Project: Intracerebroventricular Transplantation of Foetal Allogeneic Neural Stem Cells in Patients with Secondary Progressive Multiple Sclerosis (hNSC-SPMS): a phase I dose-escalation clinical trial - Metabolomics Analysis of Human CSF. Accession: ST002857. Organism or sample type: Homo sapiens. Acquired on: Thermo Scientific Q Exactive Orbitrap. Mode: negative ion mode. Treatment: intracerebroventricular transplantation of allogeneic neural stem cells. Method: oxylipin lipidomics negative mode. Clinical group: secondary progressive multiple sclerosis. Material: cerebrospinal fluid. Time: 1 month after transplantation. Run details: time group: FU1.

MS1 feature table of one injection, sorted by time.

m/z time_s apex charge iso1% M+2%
118.9254 227 3.3e4 - - -
237.1164 227 2.4e4 - - -
445.2962 227 5.4e4 - - -
393.2282 227 4.9e4 - - -
315.1813 227 4.1e4 - - -
223.3764 227 1.1e5 - - -
343.2127 228 1.1e5 1 21 -
431.2194 228 7.1e4 - - -
222.6785 228 6.9e4 - - -
495.2605 228 3.5e4 - - -
433.2174 228 3.4e4 - - -
365.1946 228 2.3e4 - - -
341.2334 228 2.6e4 - - -
327.1640 229 3.1e4 - - -
285.1345 229 1.6e5 1 13 -
211.0607 229 4.3e4 - - -
315.1372 229 3.2e4 - - -
359.0107 230 4.7e4 - - -
411.0013 230 4.3e4 - - -
761.3550 230 2.6e4 - - -
375.0246 230 3.2e5 1 27 18
118.9256 230 3.5e4 - - -
425.0535 230 1.2e5 1 26 42
243.1965 230 1.0e5 1 15 -
365.0344 230 5.5e4 - - -
431.0328 231 2.6e5 1 34 23
389.0767 231 2.3e5 1 28 21
209.0666 231 1.9e5 - - -
150.9878 231 1.7e5 - - -
211.0459 231 6.0e4 - - -
435.0821 231 5.1e4 - - -
449.0435 231 5.1e4 1 43 -
382.9490 231 4.6e4 - - -
475.1976 231 4.3e4 - - -
353.0410 231 4.1e4 - - -
323.1843 231 4.1e4 - - -
386.9526 231 3.1e4 - - -
394.2965 231 2.9e4 - - -
423.1927 231 2.4e4 - - -
195.0144 231 2.5e5 - - -
168.0188 231 2.3e5 - - -
483.9984 231 1.8e5 1 27 12
275.0366 231 1.3e5 - - -
137.0264 231 8.9e4 - - -
624.0495 231 7.3e4 1 38 24
384.9499 231 6.3e4 - - -
277.0335 231 6.0e4 - - -
387.9885 231 4.9e4 - - -
378.9513 231 4.0e4 - - -
495.2999 231 3.9e4 - - -
289.0589 231 3.8e4 - - -
383.9503 231 3.7e4 - - -
381.9505 231 3.6e4 - - -
380.9493 231 3.4e4 - - -
433.0121 231 3.1e4 - - -
157.1224 231 2.8e4 - - -
152.9671 231 2.5e4 - - -
319.0334 231 2.5e4 - - -
343.1071 231 2.4e4 - - -
196.0140 231 2.3e4 - - -
168.9985 231 2.3e4 - - -
151.9874 231 2.3e4 - - -
333.1382 232 3.5e5 1 16 9
384.9903 232 9.4e4 1 21 -
329.0916 232 6.3e4 - - -
285.5681 232 6.0e4 - - -
284.5599 232 4.7e4 - - -
243.0179 232 4.5e4 - - -
226.9868 232 2.7e4 - - -
316.0570 232 3.2e5 - - -
317.0543 232 2.4e5 - - -
351.0346 232 1.0e5 1 29 47
267.1240 232 9.3e4 - - -
201.1491 232 4.8e4 - - -
239.4452 232 4.2e4 - - -
284.5678 232 2.7e4 - - -
405.0896 232 2.7e4 - - -
253.1810 232 2.3e4 - - -
222.6838 232 3.9e4 - - -
429.9878 232 2.5e4 - - -
241.1444 233 9.4e4 1 16 -
377.2581 233 4.1e4 - - -
501.0519 233 4.0e4 1 40 71
197.1541 233 3.5e4 - - -
573.3647 233 2.5e4 - - -
375.0246 233 3.2e5 1 25 18
357.0141 234 3.1e5 1 29 16
431.1842 234 2.4e5 1 20 -
211.0607 234 7.7e4 - - -
411.0011 234 3.2e4 - - -
393.1051 234 3.0e4 - - -
421.1570 234 2.9e4 - - -
311.0631 234 6.0e4 - - -
228.9659 235 8.3e4 - - -
249.9782 235 7.1e4 - - -
343.0528 235 3.3e4 - - -
302.0049 235 2.6e5 - - -
427.0327 235 1.8e5 1 31 51
303.0025 235 1.7e5 - - -
437.0615 235 1.3e5 1 27 85
368.9933 235 1.2e5 1 18 -
223.3754 235 7.5e4 - - -
222.6789 235 6.4e4 - - -
249.1493 235 6.2e4 - - -
371.8102 235 5.7e4 - - -
370.3169 235 5.2e4 - - -
481.0878 235 5.1e4 - - -
477.9642 235 3.5e4 - - -
238.6720 235 3.4e4 - - -
225.1494 235 3.1e4 - - -
347.0113 235 3.0e4 - - -
355.0353 235 2.9e4 - - -
271.0132 235 2.8e4 - - -
304.0020 235 2.8e4 - - -
487.9937 235 2.8e4 - - -
150.9878 235 1.8e5 - - -
150.0081 235 1.5e5 - - -
375.0596 235 1.2e5 - - -
418.3178 235 8.6e4 1 32 -
211.0459 235 5.6e4 - - -
235.0074 235 5.3e4 - - -
213.0252 235 3.4e4 - - -
240.0636 236 1.2e5 - - -
479.1083 236 1.1e5 1 38 18
429.0477 236 6.3e4 - - -
431.0329 236 3.2e5 1 39 19
447.0645 236 2.0e5 1 43 21
435.0822 236 1.3e5 1 34 -
417.0719 236 2.5e4 - - -
282.9950 236 1.3e5 - - -
335.0033 236 9.0e4 1 23 57
302.0220 236 8.9e4 - - -
229.1442 236 7.9e4 - - -
562.9977 236 4.4e4 - - -
303.0202 236 4.1e4 - - -
283.1552 236 3.8e4 - - -
311.1864 236 2.7e4 - - -
573.0269 236 2.5e4 - - -
527.0208 237 2.7e5 1 41 25
271.1917 237 1.2e5 1 17 -
266.1036 237 9.2e4 1 18 -
320.1902 237 8.8e4 - - -
436.9701 237 6.8e4 1 40 31
358.9935 237 4.0e4 - - -
507.2237 237 6.8e4 1 35 -
376.3071 237 2.1e4 - - -
291.0161 238 1.6e5 - - -
233.0281 238 1.2e5 - - -
391.2704 238 5.8e4 - - -
477.9646 238 4.4e4 - - -
487.9936 238 2.7e4 - - -
316.9480 238 2.3e4 - - -
421.0302 239 9.6e4 1 32 15
307.1905 239 4.9e4 - - -
270.2154 239 3.0e4 - - -
317.1063 239 2.7e4 - - -
280.9883 239 2.4e4 - - -
285.2073 239 2.7e5 1 13 -
263.1285 239 2.2e4 - - -
284.9743 240 4.0e4 - - -
341.1794 240 2.6e4 - - -
115.9194 240 2.4e5 - - -
345.0683 241 1.3e5 - - -
501.0515 241 6.4e4 - - -
367.0141 241 6.3e4 - - -
107.0237 241 2.5e4 - - -
301.0233 241 2.9e5 - - -
687.3180 241 1.2e5 1 40 -
281.0153 241 7.3e4 - - -
227.0041 241 6.1e4 - - -
493.0693 241 5.2e4 - - -
277.1444 241 5.2e4 - - -
429.0478 241 4.6e4 - - -
302.0227 241 4.2e4 - - -
165.0581 241 2.4e4 - - -
680.0761 242 2.3e5 - - -
558.0172 242 2.1e5 1 41 18
312.5059 242 1.8e5 - - -
381.0537 242 1.8e5 1 36 31
239.0231 242 1.7e5 - - -
681.0768 242 1.7e5 1 61 26
296.5178 242 9.8e4 - - -
403.1102 242 6.5e4 - - -
283.1378 242 5.8e4 - - -
257.2124 242 5.0e4 - - -
403.0485 242 4.5e4 - - -
452.9702 242 4.5e4 - - -
341.0742 242 4.2e4 - - -
387.0970 242 3.7e4 - - -
153.0660 242 3.6e4 - - -
325.2384 242 3.5e4 - - -
207.1133 242 2.8e4 - - -
360.9744 242 2.6e4 - - -
173.0298 242 2.2e4 - - -
269.1762 242 2.2e4 - - -
174.0012 242 2.2e4 - - -
312.4969 242 2.5e5 - - -
317.0548 242 2.1e5 - - -
133.0678 242 1.9e5 - - -
296.5095 242 1.4e5 - - -
138.0260 242 1.3e5 - - -
159.0085 242 1.0e5 - - -
416.0018 242 9.8e4 1 40 -
333.1385 242 6.7e4 - - -
353.0492 242 6.0e4 - - -
264.9833 242 5.8e4 - - -
456.9682 242 5.6e4 - - -
343.0530 242 5.5e4 - - -
256.2362 242 4.7e4 - - -
314.4897 242 4.3e4 - - -
455.9854 242 4.2e4 - - -
287.2226 242 3.9e4 - - -
455.9692 242 3.7e4 - - -
420.9973 242 3.6e4 - - -
127.0382 242 3.1e4 - - -
494.0690 242 3.0e4 - - -
474.9632 242 3.0e4 - - -
335.1172 242 2.8e4 - - -
579.9998 242 2.6e4 - - -
102.9319 242 2.3e4 - - -
297.5819 242 2.1e5 1 18 -
413.0032 242 1.2e5 1 39 35
451.0227 242 1.2e5 1 42 -
313.4950 242 6.3e4 - - -
458.9683 242 5.9e4 - - -
151.0785 242 5.3e4 - - -
412.0065 242 4.2e4 - - -
395.0043 242 3.9e4 - - -
142.0499 242 2.2e4 - - -
240.0636 243 1.3e5 - - -
435.2958 243 6.3e4 - - -
166.0864 243 4.3e4 - - -
525.0411 243 4.0e4 - - -
241.1192 243 2.6e4 - - -
458.0010 243 1.1e5 1 33 -
391.2853 243 4.5e4 - - -
437.2907 243 3.6e4 - - -
551.1480 243 3.2e4 - - -
243.1239 243 2.3e4 - - -
223.3756 244 5.6e4 - - -
485.0199 244 4.2e4 - - -
239.4467 244 3.0e4 - - -
495.0490 244 3.1e5 1 35 26
449.0434 244 1.8e5 1 39 25
385.0814 244 4.2e4 - - -
222.6831 244 3.6e4 - - -
185.0812 244 2.7e4 - - -
447.9724 244 2.6e4 - - -
393.1049 244 3.5e4 - - -
541.0368 244 3.4e4 - - -
249.1530 245 3.0e4 - - -
165.0659 245 2.4e4 - - -
199.0972 245 2.4e4 - - -
389.2551 245 2.2e4 - - -
167.0817 245 3.3e4 - - -
215.1648 246 8.3e4 1 20 -
277.1810 246 7.8e4 - - -
371.2442 246 7.5e4 1 20 -
427.0499 246 7.3e4 1 28 -
315.1812 246 4.9e4 - - -
215.0535 246 2.3e4 - - -
569.1714 246 1.2e5 1 25 -
209.0123 246 6.2e4 - - -
365.0348 246 2.6e4 - - -
302.0227 247 3.9e4 - - -
301.0233 247 3.3e5 - - -
431.0328 247 2.8e5 1 36 19
419.0510 247 1.8e5 1 27 19
285.2073 247 1.5e5 1 24 -
425.0536 247 1.5e5 1 27 -
315.0217 247 9.7e4 - - -
375.0419 247 9.7e4 - - -
282.9948 247 7.6e4 - - -
247.1702 247 5.9e4 - - -
367.0140 247 4.7e4 - - -
302.0055 247 2.4e4 - - -
309.2071 247 2.2e4 - - -
747.3759 247 9.6e4 1 44 15
329.0736 247 6.5e4 - - -
459.2732 247 3.1e4 - - -
307.1895 247 3.0e4 - - -
500.0906 247 2.1e4 - - -
391.2856 248 1.7e5 1 28 -
525.0414 248 5.9e4 1 41 -
434.9911 248 3.0e4 - - -
315.2542 248 7.2e4 - - -
431.3179 248 3.6e4 - - -
239.4453 248 2.4e4 - - -
475.3067 249 1.1e5 1 34 -
497.2889 249 7.3e4 1 27 -
393.1512 249 6.2e4 - - -
315.1347 249 3.4e4 - - -
465.2774 249 2.7e4 - - -
405.1065 249 2.7e4 - - -
422.3279 249 2.6e4 - - -
387.1342 249 2.5e4 - - -
277.1446 249 8.1e4 1 21 -
311.0631 249 5.4e4 - - -
307.1589 250 1.3e5 1 16 31
303.9887 250 4.5e4 - - -
575.0704 250 3.0e4 1 42 68
127.0380 250 2.6e4 - - -
387.2392 250 7.7e4 - - -
204.9399 250 2.6e4 - - -
105.0445 250 2.5e4 - - -
376.0416 250 2.2e4 - - -
513.0594 250 3.4e5 1 41 22
304.9645 250 2.3e5 - - -
423.0096 250 2.1e5 1 28 18
557.0857 250 9.8e4 1 39 23
232.9244 250 9.6e4 - - -
495.0491 250 8.7e4 1 38 24
350.9700 250 6.2e4 - - -
512.9786 250 5.4e4 1 35 -
507.0277 250 4.8e4 1 27 -
347.0115 250 4.6e4 - - -
284.9744 250 4.6e4 - - -
305.9637 250 4.5e4 - - -
434.9626 250 4.3e4 - - -
274.9720 250 4.0e4 - - -
306.9611 250 3.3e4 - - -
313.1814 251 7.9e4 - - -
315.0217 251 6.9e4 - - -
627.0370 251 6.5e4 1 49 -
249.9782 251 5.9e4 - - -
289.9370 251 4.9e4 - - -
530.0499 251 3.4e4 - - -
380.9971 251 2.9e4 - - -
453.0368 251 2.5e4 - - -
517.0309 251 2.4e4 - - -
581.0479 251 2.3e4 - - -
271.2281 252 1.3e5 1 18 -
795.3759 252 3.1e4 1 47 -
323.1066 252 8.1e4 - - -
325.1039 252 3.3e4 - - -
401.1231 252 2.9e4 - - -
292.9953 252 2.8e4 - - -
265.5991 252 2.7e4 - - -
365.0736 252 2.3e4 - - -
385.3075 253 2.9e4 - - -
391.2705 253 2.7e4 - - -
425.0535 253 2.9e5 1 32 52
365.1406 253 1.3e5 1 18 -
435.0822 253 9.7e4 1 25 -
240.0636 253 8.2e4 - - -
479.1079 253 6.0e4 - - -
302.0225 253 5.9e4 - - -
355.1118 253 4.3e4 - - -
390.0766 253 3.5e4 - - -
226.9866 254 9.7e4 - - -
233.0281 254 5.8e4 - - -
367.0140 254 5.5e4 - - -
269.0342 254 3.2e4 - - -
429.0471 254 2.4e4 - - -
349.0554 254 1.1e5 1 22 43
291.0161 254 8.9e4 - - -
283.0860 254 8.3e4 - - -
151.0503 254 4.3e4 - - -
439.0539 254 3.0e4 - - -
381.0539 254 2.9e4 - - -
316.9484 254 2.2e4 - - -
223.3755 254 1.2e5 - - -
222.6790 254 7.0e4 - - -
222.6837 254 4.5e4 - - -
351.2311 254 2.8e4 - - -
319.1226 254 2.8e4 - - -
383.2418 255 1.7e5 1 25 -
373.2131 255 3.7e4 - - -
451.2295 255 2.9e4 - - -
517.0308 255 2.2e4 - - -
559.3855 255 7.6e4 1 29 -
321.1745 255 4.7e4 - - -
284.9744 256 7.6e4 - - -
313.2386 256 7.5e4 1 16 -
499.0725 256 3.2e5 1 40 53
167.0193 256 2.6e5 - - -
509.1006 256 2.0e5 1 41 25
463.0958 256 1.8e5 1 35 25
553.1274 256 7.0e4 1 47 -
503.0669 256 3.3e4 - - -
168.0188 256 2.7e4 - - -
385.2596 256 2.3e4 - - -
229.1804 257 3.6e4 - - -
375.0247 257 1.4e5 1 29 17
441.0330 257 3.1e4 - - -
297.2437 257 2.8e5 1 21 -
436.9706 257 9.8e4 1 31 21
409.0221 257 8.4e4 1 26 51
573.0265 257 8.4e4 1 37 32
311.2230 257 8.2e4 1 22 -
562.9975 257 6.1e4 1 36 58
377.0385 257 4.1e4 - - -
595.0088 257 3.8e4 - - -
365.2310 257 2.6e4 - - -
509.0099 257 2.5e4 - - -
277.1842 258 3.8e4 - - -
270.2155 258 3.2e4 - - -
195.0145 258 3.1e4 - - -
171.1382 258 2.4e4 - - -
485.0202 258 6.2e4 1 45 66
